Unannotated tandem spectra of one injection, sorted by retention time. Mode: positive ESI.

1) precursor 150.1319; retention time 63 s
BEGIN PEAKS
(91.0501 : 72)
(104.0479 : 56)
(106.0630 : 131)
(106.9568 : 54)
(116.9268 : 56)
(118.0680 : 80)
(120.0802 : 277)
(121.0887 : 67)
(134.0965 : 528)
(135.0705 : 55)
(135.1026 : 1000)
(135.1283 : 72)
(136.1069 : 229)
(150.1288 : 213)
END PEAKS

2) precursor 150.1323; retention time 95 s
BEGIN PEAKS
(94.0679 : 79)
(104.0460 : 91)
(105.0610 : 91)
(115.0514 : 85)
(120.0790 : 630)
(120.9377 : 87)
(121.0797 : 105)
(133.0910 : 120)
(134.0969 : 506)
(134.9405 : 105)
(135.1043 : 1000)
(135.8976 : 41)
(136.1043 : 203)
(138.0895 : 37)
END PEAKS

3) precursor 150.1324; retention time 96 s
BEGIN PEAKS
(106.0634 : 59)
(106.0704 : 56)
(107.0702 : 62)
(116.9290 : 59)
(118.0615 : 50)
(119.8852 : 62)
(120.0792 : 113)
(122.0940 : 73)
(134.0950 : 503)
(135.1037 : 1000)
(136.1074 : 79)
(138.9376 : 52)
(139.9528 : 57)
(148.1111 : 51)
END PEAKS

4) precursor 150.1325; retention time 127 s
BEGIN PEAKS
(106.0672 : 84)
(107.0678 : 66)
(116.9309 : 66)
(120.0803 : 148)
(122.0958 : 72)
(130.9299 : 68)
(134.0961 : 651)
(135.1035 : 1000)
(136.1037 : 91)
(136.1619 : 32)
END PEAKS

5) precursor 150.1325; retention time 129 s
BEGIN PEAKS
(106.0631 : 130)
(107.0718 : 53)
(120.0784 : 67)
(121.0884 : 61)
(134.0956 : 424)
(135.1026 : 1000)
(135.1257 : 58)
(136.1070 : 160)
(148.1081 : 53)
END PEAKS

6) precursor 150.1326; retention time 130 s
BEGIN PEAKS
(93.0668 : 86)
(105.0003 : 83)
(105.0696 : 73)
(106.0655 : 62)
(108.0816 : 86)
(120.0804 : 141)
(120.1206 : 97)
(121.0800 : 102)
(134.0960 : 430)
(134.9374 : 85)
(135.1016 : 1000)
(135.1291 : 105)
(136.1020 : 96)
(150.1290 : 174)
END PEAKS

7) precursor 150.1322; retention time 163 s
BEGIN PEAKS
(91.0541 : 69)
(107.0731 : 79)
(118.0660 : 66)
(119.0476 : 57)
(119.0693 : 62)
(120.0782 : 159)
(121.0765 : 135)
(134.0951 : 623)
(134.9434 : 77)
(135.1033 : 1000)
(136.1049 : 79)
(137.0438 : 38)
(137.1090 : 52)
(150.1286 : 348)
END PEAKS

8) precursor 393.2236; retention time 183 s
BEGIN PEAKS
(149.0240 : 1000)
(150.0275 : 522)
(168.8908 : 513)
(175.9146 : 504)
(207.0981 : 496)
(207.9295 : 581)
(231.9333 : 701)
(253.9390 : 513)
(255.0152 : 530)
(257.0596 : 513)
(286.9768 : 598)
(309.3617 : 667)
(331.1767 : 539)
(369.4276 : 504)
END PEAKS

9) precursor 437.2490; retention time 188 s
BEGIN PEAKS
(139.0855 : 824)
(141.9614 : 794)
(146.0596 : 764)
(154.9037 : 912)
(186.0831 : 897)
(209.9726 : 750)
(269.8186 : 794)
(270.9377 : 852)
(289.0953 : 824)
(295.1190 : 764)
(337.1110 : 1000)
(371.0637 : 867)
(372.2762 : 735)
(394.1888 : 956)
END PEAKS

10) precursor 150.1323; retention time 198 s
BEGIN PEAKS
(106.0665 : 78)
(107.0763 : 45)
(109.0834 : 47)
(115.0516 : 38)
(120.0792 : 207)
(121.0793 : 76)
(126.0008 : 35)
(134.0955 : 286)
(134.9436 : 47)
(135.1033 : 1000)
(136.1066 : 42)
(136.9368 : 47)
(137.1129 : 51)
(150.1288 : 184)
END PEAKS

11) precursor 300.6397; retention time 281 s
BEGIN PEAKS
(151.0538 : 327)
(176.0838 : 356)
(193.0784 : 346)
(206.0915 : 337)
(212.1018 : 644)
(221.1242 : 327)
(226.1179 : 668)
(229.1265 : 342)
(231.1372 : 356)
(232.1217 : 416)
(235.1263 : 401)
(244.1312 : 1000)
(245.1277 : 391)
(253.1285 : 926)
END PEAKS

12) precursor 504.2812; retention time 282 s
BEGIN PEAKS
(138.0967 : 579)
(151.1149 : 647)
(199.0023 : 647)
(207.1213 : 628)
(243.1190 : 686)
(252.1064 : 667)
(293.1815 : 853)
(324.1489 : 657)
(399.1946 : 589)
(408.1070 : 598)
(442.2423 : 735)
(447.1820 : 765)
(486.2479 : 883)
(488.2929 : 1000)
END PEAKS

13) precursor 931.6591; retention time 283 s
BEGIN PEAKS
(147.0759 : 156)
(227.1352 : 161)
(412.2857 : 628)
(413.2865 : 273)
(430.2971 : 734)
(431.2983 : 204)
(432.3051 : 206)
(448.3050 : 686)
(449.3113 : 149)
(466.3136 : 1000)
(467.3171 : 487)
(468.3264 : 204)
(511.2848 : 149)
(835.3132 : 149)
END PEAKS

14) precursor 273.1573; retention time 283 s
BEGIN PEAKS
(99.9865 : 1000)
(109.0997 : 590)
(127.0357 : 820)
(143.0776 : 564)
(159.0925 : 709)
(167.0851 : 624)
(170.0748 : 573)
(183.0409 : 564)
(196.9718 : 556)
(204.1245 : 607)
(210.1133 : 641)
(220.1098 : 649)
(235.1270 : 581)
(248.0963 : 573)
END PEAKS

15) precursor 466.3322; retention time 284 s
BEGIN PEAKS
(147.1156 : 159)
(158.0814 : 300)
(199.1473 : 226)
(209.1334 : 267)
(211.1483 : 163)
(213.1643 : 236)
(227.1425 : 483)
(295.2426 : 175)
(319.2432 : 542)
(320.2468 : 245)
(337.2517 : 1000)
(338.2560 : 320)
(412.2850 : 945)
(413.2862 : 505)
END PEAKS

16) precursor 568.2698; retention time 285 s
BEGIN PEAKS
(137.0610 : 167)
(156.0676 : 182)
(249.1823 : 220)
(251.1407 : 200)
(277.1798 : 1000)
(278.1787 : 202)
(339.2446 : 160)
(351.2145 : 332)
(352.2179 : 246)
(383.2184 : 156)
(427.8888 : 154)
(431.1836 : 218)
(463.9649 : 154)
(566.2960 : 171)
END PEAKS

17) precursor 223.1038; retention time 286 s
BEGIN PEAKS
(101.9498 : 306)
(111.0125 : 169)
(121.0262 : 180)
(122.9481 : 228)
(127.0697 : 177)
(134.9390 : 205)
(140.9625 : 191)
(149.0243 : 1000)
(150.0295 : 351)
(152.9531 : 180)
(160.9106 : 163)
(163.9288 : 191)
(166.9543 : 169)
(183.9311 : 180)
END PEAKS

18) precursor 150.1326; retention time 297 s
BEGIN PEAKS
(54.8944 : 43)
(93.0662 : 42)
(94.0611 : 43)
(103.0530 : 44)
(117.0563 : 37)
(118.0629 : 35)
(119.0717 : 62)
(120.0795 : 335)
(122.0938 : 79)
(133.0877 : 40)
(134.0962 : 679)
(135.1032 : 1000)
(135.1334 : 37)
(136.1056 : 154)
END PEAKS

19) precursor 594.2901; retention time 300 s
BEGIN PEAKS
(156.0547 : 184)
(175.1130 : 176)
(201.1301 : 160)
(246.9878 : 231)
(291.1256 : 163)
(303.1977 : 1000)
(304.1992 : 283)
(305.2031 : 171)
(322.1520 : 165)
(347.2668 : 163)
(377.2293 : 333)
(378.2382 : 241)
(457.1934 : 231)
(478.1828 : 171)
END PEAKS

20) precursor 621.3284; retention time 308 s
BEGIN PEAKS
(109.0955 : 505)
(122.0233 : 487)
(158.9594 : 523)
(214.1625 : 550)
(221.0821 : 514)
(233.0284 : 523)
(349.0972 : 577)
(369.1479 : 478)
(374.1779 : 468)
(377.1905 : 595)
(381.0111 : 550)
(414.4625 : 658)
(450.8412 : 505)
(459.2642 : 1000)
END PEAKS

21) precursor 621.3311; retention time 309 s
BEGIN PEAKS
(232.9288 : 598)
(233.0776 : 588)
(234.0692 : 546)
(265.9648 : 618)
(319.1341 : 505)
(345.1640 : 557)
(351.1686 : 536)
(352.1800 : 618)
(409.0562 : 618)
(453.0127 : 649)
(459.2498 : 1000)
(479.8605 : 577)
(507.2301 : 649)
(550.8351 : 536)
END PEAKS

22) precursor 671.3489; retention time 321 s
BEGIN PEAKS
(105.0656 : 436)
(119.0956 : 442)
(133.0967 : 545)
(135.1161 : 473)
(141.0710 : 540)
(175.1463 : 467)
(197.1363 : 497)
(215.1813 : 1000)
(229.1900 : 660)
(257.1922 : 679)
(275.1997 : 521)
(351.1462 : 424)
(427.0735 : 497)
(669.2903 : 552)
END PEAKS

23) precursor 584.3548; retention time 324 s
BEGIN PEAKS
(104.1071 : 255)
(107.0804 : 155)
(184.0715 : 1000)
(211.0897 : 158)
(235.1268 : 170)
(251.2032 : 182)
(290.1480 : 173)
(295.1116 : 164)
(339.2476 : 173)
(419.8450 : 164)
(434.3383 : 176)
(480.0695 : 173)
(504.3697 : 155)
(567.3356 : 158)
END PEAKS

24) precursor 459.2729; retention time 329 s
BEGIN PEAKS
(105.0715 : 795)
(123.0853 : 795)
(142.0581 : 627)
(185.0360 : 615)
(205.0923 : 723)
(268.1465 : 892)
(294.3288 : 627)
(335.3800 : 1000)
(345.1558 : 819)
(349.1382 : 651)
(352.3884 : 844)
(377.0128 : 795)
(399.9734 : 832)
(435.2422 : 663)
END PEAKS

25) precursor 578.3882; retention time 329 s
BEGIN PEAKS
(104.1069 : 1000)
(132.1007 : 249)
(219.1070 : 288)
(275.1395 : 237)
(357.1529 : 253)
(368.0898 : 276)
(391.2729 : 237)
(395.8646 : 315)
(421.8859 : 268)
(423.8912 : 249)
(486.2457 : 245)
(521.2054 : 257)
(560.3554 : 572)
(561.3573 : 362)
END PEAKS

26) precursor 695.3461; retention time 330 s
BEGIN PEAKS
(120.0201 : 609)
(131.0712 : 620)
(149.1030 : 696)
(195.1020 : 631)
(237.0131 : 1000)
(321.0456 : 554)
(352.9753 : 609)
(356.1494 : 663)
(357.6570 : 663)
(359.1566 : 554)
(404.2476 : 641)
(488.7987 : 587)
(649.2358 : 587)
(658.1658 : 674)
END PEAKS

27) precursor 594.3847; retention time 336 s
BEGIN PEAKS
(132.1023 : 456)
(176.0910 : 699)
(293.1431 : 197)
(306.1552 : 1000)
(307.1614 : 279)
(321.1708 : 189)
(346.1860 : 648)
(347.1845 : 197)
(386.2159 : 324)
(387.2213 : 597)
(428.2221 : 442)
(560.3481 : 239)
(576.3549 : 330)
(578.3569 : 228)
END PEAKS

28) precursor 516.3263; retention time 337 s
BEGIN PEAKS
(104.1050 : 406)
(104.1313 : 194)
(105.1145 : 171)
(113.0599 : 171)
(143.0540 : 171)
(162.1015 : 169)
(184.0728 : 1000)
(237.0717 : 163)
(275.0838 : 169)
(411.2083 : 186)
(422.1031 : 166)
(460.2378 : 186)
(507.8486 : 180)
(516.3242 : 257)
END PEAKS

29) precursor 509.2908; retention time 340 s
BEGIN PEAKS
(169.0513 : 505)
(203.0598 : 748)
(221.0855 : 550)
(223.0934 : 541)
(243.2398 : 505)
(259.1124 : 496)
(263.1743 : 1000)
(358.0114 : 559)
(379.1728 : 523)
(385.8989 : 514)
(398.8524 : 559)
(422.8081 : 703)
(450.2887 : 505)
(507.1581 : 586)
END PEAKS

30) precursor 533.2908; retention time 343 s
BEGIN PEAKS
(146.9894 : 703)
(191.2027 : 838)
(193.0979 : 892)
(193.1504 : 784)
(215.0845 : 744)
(241.0785 : 757)
(261.1382 : 784)
(261.2025 : 730)
(266.0689 : 784)
(277.1279 : 703)
(331.2245 : 825)
(379.1075 : 716)
(379.4137 : 946)
(473.2549 : 1000)
END PEAKS

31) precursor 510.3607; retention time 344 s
BEGIN PEAKS
(104.1055 : 1000)
(105.0718 : 46)
(105.1102 : 84)
(109.1021 : 49)
(123.0393 : 77)
(132.1010 : 257)
(133.1050 : 55)
(161.1555 : 45)
(264.1280 : 47)
(284.1189 : 45)
(293.0473 : 45)
(375.8016 : 50)
(431.2379 : 58)
(449.2469 : 47)
END PEAKS

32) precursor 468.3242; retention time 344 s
BEGIN PEAKS
(104.1059 : 153)
(111.9013 : 45)
(121.1021 : 40)
(125.0014 : 111)
(173.1404 : 45)
(184.0732 : 1000)
(185.0772 : 164)
(198.0155 : 42)
(226.0882 : 47)
(258.1095 : 74)
(312.7952 : 47)
(416.2730 : 40)
(450.2874 : 63)
(451.2950 : 43)
END PEAKS

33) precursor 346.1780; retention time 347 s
BEGIN PEAKS
(135.1154 : 312)
(145.0984 : 306)
(147.0280 : 812)
(156.0354 : 518)
(191.0317 : 427)
(210.0611 : 302)
(214.1099 : 306)
(215.1759 : 438)
(228.0546 : 580)
(229.1969 : 410)
(237.0788 : 434)
(257.1885 : 351)
(265.1351 : 1000)
(293.0531 : 788)
END PEAKS

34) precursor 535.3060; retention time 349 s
BEGIN PEAKS
(104.1060 : 1000)
(132.0998 : 300)
(185.0470 : 303)
(203.0529 : 327)
(252.1258 : 211)
(259.0795 : 205)
(276.1356 : 231)
(288.0373 : 205)
(330.0090 : 254)
(349.2253 : 218)
(350.2003 : 205)
(351.9380 : 300)
(533.2712 : 736)
(533.3441 : 327)
END PEAKS

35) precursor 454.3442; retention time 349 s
BEGIN PEAKS
(86.0968 : 74)
(104.1076 : 1000)
(105.1063 : 107)
(124.9989 : 318)
(162.9443 : 72)
(166.0616 : 121)
(184.0737 : 594)
(201.1280 : 83)
(267.1578 : 77)
(276.1252 : 78)
(380.2946 : 113)
(395.2606 : 89)
(436.3182 : 80)
(452.2368 : 180)
END PEAKS

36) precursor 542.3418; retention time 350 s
BEGIN PEAKS
(104.1071 : 293)
(107.0848 : 60)
(125.0000 : 80)
(159.0780 : 72)
(183.0362 : 62)
(184.0734 : 1000)
(185.0747 : 61)
(258.1059 : 102)
(291.1158 : 61)
(313.1230 : 60)
(415.8350 : 63)
(451.5070 : 68)
(481.2324 : 105)
(517.3571 : 57)
END PEAKS

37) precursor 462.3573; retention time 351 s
BEGIN PEAKS
(86.1078 : 91)
(104.1058 : 1000)
(105.0678 : 82)
(105.1065 : 103)
(132.0990 : 310)
(133.1104 : 114)
(135.0695 : 79)
(165.1618 : 88)
(183.1061 : 84)
(231.1405 : 83)
(346.1116 : 78)
(351.1579 : 78)
(362.8710 : 99)
(417.2279 : 78)
END PEAKS

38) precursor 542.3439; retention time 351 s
BEGIN PEAKS
(104.1053 : 610)
(123.0813 : 194)
(124.9971 : 303)
(131.0876 : 184)
(154.0899 : 210)
(184.0718 : 1000)
(221.1451 : 219)
(262.1781 : 210)
(309.2504 : 190)
(357.2480 : 194)
(365.0237 : 213)
(373.2367 : 190)
(451.2191 : 210)
(481.2276 : 274)
END PEAKS

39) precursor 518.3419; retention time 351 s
BEGIN PEAKS
(104.1049 : 666)
(105.1106 : 178)
(152.0634 : 176)
(181.0919 : 176)
(184.0719 : 1000)
(221.1214 : 201)
(233.1509 : 195)
(258.1143 : 184)
(306.1748 : 198)
(335.2964 : 187)
(339.8717 : 198)
(364.0396 : 204)
(379.2084 : 187)
(403.2852 : 184)
END PEAKS

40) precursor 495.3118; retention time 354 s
BEGIN PEAKS
(109.0645 : 492)
(109.0970 : 683)
(119.0910 : 522)
(121.0984 : 683)
(122.1026 : 823)
(127.0358 : 485)
(144.0999 : 706)
(156.1741 : 529)
(162.1369 : 823)
(165.0873 : 544)
(184.0719 : 1000)
(213.1610 : 515)
(220.9286 : 507)
(262.1420 : 507)
END PEAKS

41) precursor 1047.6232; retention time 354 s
BEGIN PEAKS
(104.1028 : 168)
(165.0643 : 139)
(321.1814 : 145)
(461.2885 : 147)
(535.2870 : 1000)
(536.2943 : 401)
(747.2371 : 130)
(748.1187 : 153)
(785.1457 : 150)
(806.7281 : 139)
(810.0553 : 142)
(943.9022 : 177)
(1004.8057 : 136)
(1013.0236 : 159)
END PEAKS

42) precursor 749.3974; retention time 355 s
BEGIN PEAKS
(282.9684 : 1000)
(288.9656 : 778)
(361.1656 : 778)
(363.9395 : 921)
(383.1642 : 905)
(508.3141 : 952)
(576.9425 : 841)
(579.2393 : 841)
(614.2094 : 873)
(617.2909 : 857)
(648.2216 : 921)
(653.2273 : 841)
(665.2404 : 793)
(747.3975 : 746)
END PEAKS

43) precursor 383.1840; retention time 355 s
BEGIN PEAKS
(99.0543 : 175)
(110.0162 : 271)
(156.0339 : 647)
(158.9928 : 240)
(219.0225 : 180)
(228.0584 : 548)
(228.0878 : 190)
(237.0581 : 301)
(260.0546 : 173)
(293.0520 : 541)
(302.1438 : 1000)
(303.1469 : 200)
(325.1449 : 178)
(381.2270 : 198)
END PEAKS

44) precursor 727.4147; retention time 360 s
BEGIN PEAKS
(145.0995 : 497)
(159.1169 : 839)
(161.1294 : 792)
(163.0606 : 938)
(173.1322 : 541)
(199.1445 : 529)
(201.1634 : 573)
(211.1475 : 667)
(213.1600 : 576)
(269.2289 : 491)
(283.2052 : 628)
(293.2243 : 982)
(311.2368 : 1000)
(403.2840 : 912)
END PEAKS

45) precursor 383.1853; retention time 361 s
BEGIN PEAKS
(131.0798 : 229)
(152.9850 : 213)
(156.0355 : 261)
(158.9965 : 352)
(212.1157 : 224)
(221.1196 : 677)
(228.0592 : 746)
(245.0873 : 208)
(275.0448 : 362)
(293.0551 : 579)
(302.1432 : 1000)
(311.0621 : 357)
(367.1985 : 357)
(368.2033 : 201)
END PEAKS

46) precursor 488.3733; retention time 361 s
BEGIN PEAKS
(98.1002 : 260)
(104.1042 : 1000)
(132.1009 : 224)
(150.0161 : 249)
(170.1246 : 224)
(184.0751 : 459)
(185.0447 : 270)
(195.0414 : 217)
(213.0666 : 221)
(254.0854 : 313)
(303.1820 : 299)
(325.2390 : 270)
(441.2638 : 235)
(462.3259 : 374)
END PEAKS

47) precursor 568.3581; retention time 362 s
BEGIN PEAKS
(104.1061 : 87)
(133.1029 : 49)
(184.0735 : 1000)
(185.0783 : 117)
(186.0759 : 63)
(187.1517 : 45)
(226.9511 : 50)
(257.2105 : 54)
(280.1147 : 46)
(443.2546 : 222)
(444.2587 : 52)
(483.1866 : 53)
(502.3321 : 65)
(503.3348 : 63)
END PEAKS

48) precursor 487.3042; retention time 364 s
BEGIN PEAKS
(107.9678 : 697)
(129.0831 : 556)
(135.1099 : 576)
(232.1063 : 687)
(247.8145 : 848)
(249.1447 : 525)
(267.1539 : 536)
(283.1264 : 596)
(324.6541 : 556)
(331.2205 : 596)
(339.2037 : 606)
(368.6595 : 525)
(425.1548 : 586)
(431.2551 : 1000)
END PEAKS

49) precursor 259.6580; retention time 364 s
BEGIN PEAKS
(101.0592 : 267)
(104.1070 : 1000)
(104.1292 : 271)
(111.0417 : 414)
(111.9832 : 267)
(126.0441 : 280)
(134.9365 : 263)
(136.9314 : 431)
(139.0290 : 310)
(162.9449 : 444)
(180.9613 : 427)
(200.9244 : 267)
(201.9355 : 289)
(226.0155 : 280)
END PEAKS

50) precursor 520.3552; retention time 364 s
BEGIN PEAKS
(101.0592 : 93)
(104.1052 : 245)
(105.1113 : 94)
(127.0359 : 89)
(135.1238 : 88)
(147.0327 : 99)
(184.0736 : 1000)
(185.0760 : 159)
(258.1148 : 147)
(337.2742 : 201)
(377.8951 : 89)
(397.2682 : 97)
(441.2675 : 94)
(487.3002 : 108)
END PEAKS

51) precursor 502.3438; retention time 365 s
BEGIN PEAKS
(104.1071 : 251)
(105.1068 : 121)
(141.0494 : 123)
(168.0847 : 112)
(171.0390 : 99)
(181.0805 : 97)
(354.8884 : 108)
(390.0770 : 128)
(399.2399 : 103)
(409.1560 : 106)
(440.0384 : 104)
(443.2524 : 1000)
(444.2560 : 137)
(445.2547 : 99)
END PEAKS

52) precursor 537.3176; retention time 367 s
BEGIN PEAKS
(107.0864 : 818)
(151.0095 : 753)
(197.1310 : 909)
(203.1418 : 792)
(221.0438 : 779)
(243.2116 : 779)
(285.2094 : 1000)
(289.2162 : 805)
(333.0916 : 844)
(343.3319 : 987)
(405.1966 : 883)
(419.2291 : 753)
(443.8794 : 753)
(462.3445 : 844)
END PEAKS

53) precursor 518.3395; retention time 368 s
BEGIN PEAKS
(123.1165 : 66)
(132.0966 : 73)
(146.9816 : 1000)
(159.1129 : 65)
(163.0558 : 66)
(178.9901 : 78)
(184.0713 : 74)
(233.1020 : 70)
(284.0851 : 70)
(313.2744 : 583)
(314.2752 : 154)
(383.2141 : 94)
(459.2498 : 471)
(460.2502 : 132)
END PEAKS

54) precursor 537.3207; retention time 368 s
BEGIN PEAKS
(105.0738 : 639)
(123.0458 : 667)
(133.1049 : 611)
(147.1148 : 695)
(184.0784 : 898)
(281.0509 : 723)
(377.2689 : 1000)
(383.2102 : 852)
(384.6804 : 593)
(405.3136 : 593)
(416.9267 : 593)
(438.1837 : 630)
(477.1877 : 602)
(535.3306 : 630)
END PEAKS

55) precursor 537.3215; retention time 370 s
BEGIN PEAKS
(97.0267 : 274)
(104.1065 : 1000)
(133.0979 : 279)
(136.9250 : 309)
(149.0955 : 236)
(200.0564 : 257)
(239.1692 : 266)
(243.1840 : 270)
(247.0444 : 266)
(323.1498 : 292)
(363.3596 : 236)
(365.2627 : 236)
(371.2509 : 236)
(506.1995 : 257)
END PEAKS

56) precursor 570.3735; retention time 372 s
BEGIN PEAKS
(91.0560 : 38)
(104.1051 : 323)
(105.1107 : 45)
(121.1002 : 44)
(155.0093 : 74)
(161.1300 : 39)
(184.0730 : 1000)
(185.0785 : 94)
(213.1593 : 49)
(258.1154 : 42)
(387.2847 : 163)
(388.3015 : 64)
(552.3503 : 153)
(553.3427 : 81)
END PEAKS

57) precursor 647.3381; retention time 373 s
BEGIN PEAKS
(104.1073 : 351)
(107.9657 : 259)
(121.0975 : 265)
(137.0974 : 271)
(171.1175 : 281)
(173.1304 : 243)
(261.0454 : 204)
(265.1571 : 252)
(265.1862 : 224)
(313.2513 : 230)
(343.1295 : 208)
(381.1945 : 204)
(387.2863 : 1000)
(388.2955 : 294)
END PEAKS

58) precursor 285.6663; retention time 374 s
BEGIN PEAKS
(112.9868 : 1000)
(114.9318 : 231)
(130.0230 : 271)
(131.0004 : 385)
(136.9226 : 231)
(149.0107 : 267)
(158.0391 : 535)
(158.0876 : 245)
(162.9454 : 341)
(184.0717 : 681)
(226.0091 : 370)
(244.0162 : 245)
(244.9373 : 304)
(250.1349 : 242)
END PEAKS

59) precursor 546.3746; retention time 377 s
BEGIN PEAKS
(104.1064 : 294)
(106.0470 : 163)
(181.0327 : 163)
(184.0739 : 1000)
(185.0800 : 178)
(258.1267 : 151)
(271.0651 : 181)
(295.1220 : 161)
(295.1904 : 171)
(363.2874 : 261)
(377.2841 : 193)
(395.0777 : 196)
(449.1662 : 178)
(528.3463 : 186)
END PEAKS

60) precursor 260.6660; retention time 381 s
BEGIN PEAKS
(104.1059 : 835)
(112.9880 : 419)
(124.9991 : 381)
(131.0004 : 316)
(136.9296 : 674)
(154.9423 : 361)
(162.9461 : 707)
(180.9554 : 487)
(184.0740 : 1000)
(192.9565 : 813)
(222.1832 : 329)
(241.0023 : 371)
(254.9956 : 365)
(258.0393 : 310)
END PEAKS

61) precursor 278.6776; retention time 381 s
BEGIN PEAKS
(104.1053 : 1000)
(112.9907 : 610)
(125.0029 : 278)
(136.9300 : 244)
(149.0310 : 308)
(162.9504 : 301)
(180.9583 : 314)
(184.0720 : 654)
(192.9577 : 501)
(208.0044 : 335)
(210.9666 : 738)
(222.0157 : 273)
(236.9863 : 330)
(240.0291 : 241)
END PEAKS

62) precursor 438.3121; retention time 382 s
BEGIN PEAKS
(98.9831 : 100)
(110.0769 : 105)
(125.0005 : 93)
(139.0406 : 88)
(155.0103 : 160)
(155.0396 : 96)
(240.2659 : 88)
(266.2834 : 1000)
(267.2857 : 234)
(284.2956 : 333)
(285.2978 : 91)
(364.2670 : 123)
(373.2088 : 87)
(421.2936 : 90)
END PEAKS

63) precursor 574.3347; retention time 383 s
BEGIN PEAKS
(104.1030 : 119)
(109.1028 : 65)
(121.0999 : 93)
(131.0804 : 67)
(133.0996 : 80)
(145.1038 : 63)
(147.1184 : 110)
(163.1067 : 68)
(184.0729 : 368)
(389.3035 : 1000)
(390.3096 : 347)
(391.3123 : 118)
(402.2983 : 81)
(445.2696 : 101)
END PEAKS

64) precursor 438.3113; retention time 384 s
BEGIN PEAKS
(104.1046 : 147)
(120.9970 : 136)
(206.9296 : 151)
(210.9714 : 158)
(233.1021 : 158)
(259.9399 : 140)
(266.2839 : 1000)
(267.2861 : 281)
(269.1128 : 136)
(281.1644 : 140)
(284.2907 : 178)
(284.9110 : 138)
(299.9109 : 140)
(335.1223 : 156)
END PEAKS

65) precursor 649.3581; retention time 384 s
BEGIN PEAKS
(119.0868 : 96)
(125.0586 : 123)
(174.1429 : 113)
(187.1460 : 93)
(221.1509 : 93)
(233.0262 : 96)
(270.1454 : 134)
(309.1942 : 101)
(312.9676 : 98)
(355.9100 : 96)
(365.1642 : 103)
(389.3027 : 1000)
(390.3144 : 371)
(443.1261 : 103)
END PEAKS

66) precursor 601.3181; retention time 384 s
BEGIN PEAKS
(121.1130 : 853)
(135.0083 : 747)
(198.1107 : 693)
(271.1112 : 774)
(334.0702 : 760)
(379.2237 : 747)
(390.8174 : 973)
(391.3094 : 774)
(401.3130 : 867)
(425.2702 : 1000)
(441.2805 : 720)
(512.8802 : 760)
(535.0322 : 760)
(580.4968 : 733)
END PEAKS

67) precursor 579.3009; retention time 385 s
BEGIN PEAKS
(137.0977 : 144)
(230.9970 : 301)
(249.0072 : 148)
(305.0185 : 138)
(335.2719 : 192)
(341.0425 : 181)
(342.0804 : 170)
(353.2658 : 1000)
(354.2693 : 463)
(399.2230 : 146)
(419.2712 : 157)
(447.3071 : 135)
(577.3846 : 135)
(577.4851 : 159)
END PEAKS

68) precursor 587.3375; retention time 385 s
BEGIN PEAKS
(120.0619 : 574)
(143.0900 : 606)
(177.1340 : 606)
(187.0972 : 468)
(196.0657 : 532)
(325.1606 : 1000)
(356.1356 : 585)
(403.1973 : 649)
(405.2980 : 511)
(408.4774 : 670)
(428.0742 : 500)
(445.2722 : 691)
(452.3571 : 957)
(538.2849 : 585)
END PEAKS

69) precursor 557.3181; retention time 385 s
BEGIN PEAKS
(95.0845 : 159)
(109.1008 : 262)
(110.1085 : 109)
(123.1161 : 155)
(125.1287 : 112)
(137.1340 : 176)
(138.1343 : 92)
(161.1306 : 93)
(190.9909 : 93)
(214.1284 : 97)
(239.2355 : 880)
(313.2711 : 1000)
(314.2723 : 167)
(315.2872 : 133)
END PEAKS

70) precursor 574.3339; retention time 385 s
BEGIN PEAKS
(124.9942 : 122)
(129.0494 : 124)
(135.1225 : 151)
(137.1303 : 151)
(149.0914 : 128)
(184.0729 : 1000)
(185.0721 : 215)
(241.1528 : 124)
(273.2259 : 126)
(303.0869 : 134)
(371.0216 : 160)
(389.3065 : 441)
(390.3082 : 245)
(445.2690 : 213)
END PEAKS

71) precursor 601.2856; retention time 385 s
BEGIN PEAKS
(104.1051 : 886)
(157.0837 : 972)
(219.1019 : 829)
(234.0939 : 800)
(243.0448 : 800)
(261.0772 : 858)
(286.1589 : 829)
(298.1320 : 843)
(343.0307 : 843)
(353.1149 : 858)
(393.1701 : 886)
(445.9924 : 914)
(517.1215 : 972)
(599.2393 : 1000)
END PEAKS

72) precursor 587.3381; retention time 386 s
BEGIN PEAKS
(123.1164 : 803)
(158.9648 : 654)
(185.0391 : 654)
(223.9772 : 704)
(243.1561 : 913)
(262.9194 : 679)
(263.0323 : 679)
(287.1361 : 666)
(325.1529 : 753)
(362.2945 : 691)
(371.2166 : 691)
(389.2986 : 1000)
(436.0698 : 728)
(472.0497 : 778)
END PEAKS

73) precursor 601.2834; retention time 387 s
BEGIN PEAKS
(135.1169 : 984)
(137.0951 : 984)
(188.9361 : 934)
(203.0656 : 869)
(222.1255 : 984)
(231.0978 : 902)
(233.1414 : 984)
(267.1312 : 852)
(355.0317 : 852)
(372.2142 : 951)
(502.3340 : 852)
(510.4624 : 951)
(545.2536 : 934)
(583.3240 : 1000)
END PEAKS

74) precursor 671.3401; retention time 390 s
BEGIN PEAKS
(147.0569 : 202)
(181.0810 : 188)
(203.0487 : 296)
(265.0068 : 747)
(283.0174 : 1000)
(335.1877 : 217)
(357.1537 : 191)
(389.3025 : 264)
(491.2457 : 289)
(492.2593 : 379)
(507.2303 : 296)
(510.2770 : 361)
(588.7202 : 242)
(613.8019 : 209)
END PEAKS

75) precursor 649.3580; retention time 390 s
BEGIN PEAKS
(109.0272 : 119)
(109.1000 : 115)
(133.0993 : 102)
(135.1154 : 123)
(147.1173 : 109)
(149.1313 : 80)
(155.0118 : 182)
(173.0206 : 104)
(173.1288 : 99)
(189.1616 : 85)
(203.1848 : 87)
(297.2642 : 109)
(389.3039 : 1000)
(390.3079 : 212)
END PEAKS

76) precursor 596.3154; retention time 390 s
BEGIN PEAKS
(146.9830 : 194)
(189.9868 : 322)
(207.9959 : 783)
(223.0045 : 191)
(237.1117 : 201)
(379.1887 : 204)
(411.2872 : 417)
(423.2270 : 207)
(429.2915 : 376)
(491.2491 : 325)
(509.2648 : 1000)
(510.2643 : 436)
(512.2403 : 226)
(535.2827 : 430)
END PEAKS

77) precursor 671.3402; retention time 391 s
BEGIN PEAKS
(145.0915 : 362)
(203.0455 : 476)
(283.0139 : 792)
(295.1559 : 470)
(318.8955 : 356)
(389.2945 : 691)
(390.2960 : 483)
(441.1959 : 396)
(464.8042 : 376)
(467.1240 : 349)
(491.2514 : 1000)
(496.9284 : 436)
(509.2511 : 497)
(592.3316 : 336)
END PEAKS

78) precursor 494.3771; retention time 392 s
BEGIN PEAKS
(95.0857 : 100)
(104.1059 : 1000)
(114.0925 : 146)
(125.0002 : 157)
(163.0704 : 107)
(181.0227 : 244)
(184.0709 : 987)
(186.0877 : 107)
(239.2284 : 176)
(240.0936 : 333)
(241.0991 : 107)
(241.1393 : 110)
(399.0859 : 109)
(425.2193 : 110)
END PEAKS

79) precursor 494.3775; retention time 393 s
BEGIN PEAKS
(104.1041 : 1000)
(111.1150 : 141)
(124.9988 : 207)
(157.1181 : 138)
(166.0663 : 231)
(181.0216 : 250)
(184.0735 : 568)
(240.0981 : 444)
(240.2443 : 130)
(249.1444 : 124)
(313.2740 : 184)
(322.3628 : 134)
(373.2126 : 167)
(419.1802 : 134)
END PEAKS

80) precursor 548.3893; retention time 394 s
BEGIN PEAKS
(141.0873 : 166)
(147.1170 : 184)
(150.1328 : 161)
(151.1293 : 142)
(184.0739 : 1000)
(201.1583 : 147)
(258.1083 : 274)
(324.1841 : 140)
(365.3035 : 247)
(406.0143 : 142)
(451.4969 : 142)
(489.0541 : 166)
(530.3566 : 161)
(531.2905 : 140)
END PEAKS

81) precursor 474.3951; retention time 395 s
BEGIN PEAKS
(144.0965 : 112)
(162.1107 : 105)
(236.1491 : 1000)
(236.1792 : 157)
(237.1518 : 181)
(247.1288 : 105)
(318.2173 : 99)
(319.1837 : 107)
(323.2964 : 148)
(327.8749 : 117)
(339.2203 : 101)
(439.0378 : 101)
(456.3699 : 263)
(457.3637 : 116)
END PEAKS

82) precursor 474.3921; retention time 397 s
BEGIN PEAKS
(200.9719 : 193)
(205.1207 : 206)
(212.9061 : 221)
(218.1417 : 181)
(236.1457 : 1000)
(258.9069 : 178)
(281.0667 : 172)
(303.0891 : 172)
(313.2835 : 187)
(322.8665 : 230)
(323.3137 : 178)
(341.1815 : 178)
(431.2571 : 233)
(456.3552 : 199)
END PEAKS

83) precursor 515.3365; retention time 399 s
BEGIN PEAKS
(145.0679 : 802)
(149.0148 : 640)
(245.0656 : 593)
(274.0916 : 721)
(308.8935 : 605)
(317.0970 : 617)
(320.1129 : 640)
(345.2124 : 617)
(359.2632 : 663)
(401.1896 : 756)
(405.2538 : 617)
(405.9873 : 814)
(459.2921 : 1000)
(460.2940 : 721)
END PEAKS

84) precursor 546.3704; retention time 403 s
BEGIN PEAKS
(146.9809 : 1000)
(147.9857 : 197)
(148.9800 : 113)
(174.1582 : 124)
(271.0154 : 118)
(341.3019 : 158)
(373.2315 : 186)
(385.3237 : 118)
(443.2588 : 143)
(453.7787 : 124)
(487.2775 : 326)
(488.2769 : 208)
(489.3149 : 144)
(543.3270 : 156)
END PEAKS

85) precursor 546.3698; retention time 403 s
BEGIN PEAKS
(146.9812 : 948)
(179.1793 : 159)
(236.1628 : 132)
(279.0860 : 136)
(326.9247 : 134)
(341.3087 : 493)
(366.7175 : 143)
(374.2484 : 148)
(401.2494 : 152)
(415.2544 : 225)
(437.2346 : 139)
(487.2770 : 1000)
(488.2877 : 205)
(543.3505 : 132)
END PEAKS

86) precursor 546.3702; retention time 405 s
BEGIN PEAKS
(146.9801 : 1000)
(147.9899 : 99)
(184.0685 : 104)
(225.2657 : 107)
(233.0472 : 99)
(247.1039 : 104)
(294.1382 : 102)
(341.3041 : 167)
(342.3068 : 211)
(363.2847 : 129)
(391.2303 : 109)
(487.2809 : 592)
(488.2714 : 129)
(546.3629 : 183)
END PEAKS

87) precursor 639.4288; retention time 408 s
BEGIN PEAKS
(149.1345 : 614)
(150.1253 : 603)
(151.1145 : 636)
(170.0461 : 591)
(216.9265 : 659)
(237.1049 : 682)
(253.9767 : 614)
(301.1344 : 636)
(335.1219 : 671)
(341.1631 : 591)
(406.2786 : 603)
(419.1921 : 603)
(459.1275 : 1000)
(507.5023 : 909)
END PEAKS

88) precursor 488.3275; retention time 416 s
BEGIN PEAKS
(120.9655 : 68)
(145.9968 : 122)
(176.9939 : 694)
(195.0013 : 126)
(312.3217 : 53)
(327.9480 : 58)
(344.6622 : 55)
(365.3076 : 130)
(437.1979 : 55)
(445.2694 : 1000)
(446.2697 : 238)
(447.2799 : 62)
(471.3105 : 108)
(473.3273 : 55)
END PEAKS

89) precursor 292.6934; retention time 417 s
BEGIN PEAKS
(104.1075 : 420)
(112.9892 : 428)
(133.8314 : 273)
(136.9309 : 1000)
(154.9391 : 500)
(169.0493 : 258)
(184.0725 : 614)
(192.9596 : 716)
(210.9674 : 557)
(236.9854 : 614)
(240.0393 : 348)
(252.0311 : 258)
(254.9919 : 383)
(275.1729 : 534)
END PEAKS

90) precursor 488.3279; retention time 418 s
BEGIN PEAKS
(120.9659 : 75)
(134.0363 : 55)
(176.9927 : 390)
(195.0005 : 137)
(220.0302 : 79)
(234.0598 : 58)
(252.7954 : 59)
(305.2102 : 54)
(427.2572 : 100)
(445.2702 : 1000)
(446.2700 : 162)
(446.3695 : 54)
(447.2771 : 99)
(463.2224 : 57)
END PEAKS

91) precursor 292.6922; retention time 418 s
BEGIN PEAKS
(102.0881 : 151)
(104.1051 : 267)
(136.9294 : 443)
(172.9513 : 218)
(180.9549 : 258)
(184.0708 : 200)
(192.9576 : 1000)
(210.9672 : 564)
(211.9559 : 158)
(228.9785 : 327)
(254.9946 : 244)
(258.0475 : 158)
(275.1721 : 155)
(284.6922 : 146)
END PEAKS

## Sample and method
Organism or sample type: Acropora yongei
Mass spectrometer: maXis
Extract: 70% methanol
Method: C18 UPLC, positive ESI, maXis Q-TOF
Material: coral tissue extract
Title: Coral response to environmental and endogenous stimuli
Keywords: coral, bleaching, growth, ontogeny
